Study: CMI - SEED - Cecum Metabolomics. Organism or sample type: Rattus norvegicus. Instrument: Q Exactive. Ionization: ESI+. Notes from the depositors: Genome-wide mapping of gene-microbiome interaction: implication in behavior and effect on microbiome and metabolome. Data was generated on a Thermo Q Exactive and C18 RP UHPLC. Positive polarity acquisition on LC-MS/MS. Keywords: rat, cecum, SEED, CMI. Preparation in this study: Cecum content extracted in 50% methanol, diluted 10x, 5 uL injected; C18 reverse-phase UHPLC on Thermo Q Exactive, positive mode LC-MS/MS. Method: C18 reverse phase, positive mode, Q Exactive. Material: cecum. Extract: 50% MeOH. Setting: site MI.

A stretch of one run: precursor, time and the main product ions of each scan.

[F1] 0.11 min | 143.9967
122.0192|39,
121.9662|10,
120.9807|5,
120.0235|36,
119.9508|2,
104.0091|2,
102.9702|19,
102.9479|5,
102.0129|2,
97.0076|12,
84.9598|100,
84.9375|2,
83.9301|4,
78.9972|2

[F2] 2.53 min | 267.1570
267.1555|100,
249.1470|4,
157.0612|4,
71.0495|3

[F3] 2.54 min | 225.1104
225.1095|100,
179.1193|6,
159.0384|6,
126.0552|21,
84.0808|6

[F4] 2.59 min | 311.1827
311.1839|100,
293.1726|10,
263.1612|7,
224.2059|5,
197.8405|4,
110.0717|5,
97.9977|4,
86.0966|5,
84.0806|6

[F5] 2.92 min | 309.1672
309.1686|100,
300.1362|5,
72.0095|5,
57.0764|4

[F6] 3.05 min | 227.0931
227.0927|100,
157.0611|15,
126.0548|4,
101.0602|2,
86.0965|16

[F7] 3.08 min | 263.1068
263.1059|100,
248.0827|38,
245.0961|18,
70.0655|9,
50.9343|5

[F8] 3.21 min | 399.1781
399.1781|100,
86.0970|4,
84.0811|3,
60.0592|2

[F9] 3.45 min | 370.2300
370.2264|100,
313.2783|15,
147.1803|13,
109.8977|13

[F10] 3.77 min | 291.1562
291.1565|100,
280.0945|5,
273.1847|6,
166.0866|11,
145.0978|4,
88.9350|5,
81.0701|5

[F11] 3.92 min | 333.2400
333.2429|100,
297.2214|6,
147.1166|5,
145.1015|4,
133.1008|3,
131.0855|3,
129.8921|3,
119.0859|4,
105.0703|5,
95.8775|3,
85.0655|2,
81.0704|3

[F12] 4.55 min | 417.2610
417.2646|100,
375.2513|5,
341.2766|4,
278.7209|4,
231.1251|5,
230.1207|6,
201.1636|4,
173.1321|4,
147.1164|4,
109.1013|12,
107.0857|5,
95.0857|6,
81.0700|7,
76.0396|12

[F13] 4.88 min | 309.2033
309.2022|100,
124.0764|5

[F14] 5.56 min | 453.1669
453.1666|100,
413.2649|8,
260.2353|7,
102.9589|7,
95.0856|11

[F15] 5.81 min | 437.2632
201.1624|73,
187.1482|83,
159.1166|100,
147.1160|67,
145.1011|83,
119.0852|76,
95.0856|98

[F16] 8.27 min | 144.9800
144.9822|5,
121.9662|100,
120.9648|2,
103.9556|12,
62.9295|20

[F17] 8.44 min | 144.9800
144.9820|4,
121.9661|100,
120.9649|2,
103.9556|13,
62.9295|18

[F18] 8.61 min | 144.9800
144.9819|3,
121.9661|100,
120.9646|2,
103.9555|11,
62.9295|19

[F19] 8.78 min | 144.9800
144.9822|4,
121.9661|100,
103.9555|12,
62.9294|18

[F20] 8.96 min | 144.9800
144.9822|5,
121.9661|100,
120.9649|2,
103.9555|13,
62.9294|21

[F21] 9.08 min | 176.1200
176.1179|100,
161.0946|6,
158.0712|7,
153.9370|10,
136.0990|11,
136.0868|6,
136.0215|6,
135.0443|8,
134.0713|12,
133.0758|8,
131.8778|5,
118.9683|5,
107.0493|5,
68.9257|5

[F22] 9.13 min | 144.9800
144.9817|5,
121.9661|100,
120.9649|2,
103.9555|12,
62.9294|20

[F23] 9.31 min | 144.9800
144.9823|5,
121.9661|100,
120.9648|2,
103.9556|13,
62.9295|18

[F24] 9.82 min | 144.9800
144.9823|4,
121.9662|100,
120.9647|2,
103.9557|12,
62.9295|15

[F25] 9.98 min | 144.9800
144.9825|5,
121.9662|100,
120.9653|1,
103.9557|12,
62.9295|21

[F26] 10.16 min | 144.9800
144.9823|6,
121.9662|100,
103.9555|13,
62.9295|16

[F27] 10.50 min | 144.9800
144.9824|3,
121.9662|100,
103.9556|16,
83.9593|1,
62.9295|16

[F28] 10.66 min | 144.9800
144.9828|2,
121.9662|100,
110.9628|1,
103.9555|11,
62.9295|17

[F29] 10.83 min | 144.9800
144.9826|3,
121.9662|100,
103.9559|12,
62.9295|21

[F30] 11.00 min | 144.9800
144.9822|6,
121.9662|100,
110.9734|1,
103.9556|13,
62.9295|19

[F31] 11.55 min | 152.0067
108.5176|14,
102.9686|5,
100.5101|8,
99.5122|100,
97.0098|10,
95.6262|5,
92.6626|6,
88.0043|46,
72.4669|6,
71.4169|5,
68.4994|5,
64.2731|5,
63.3854|5,
54.2656|5
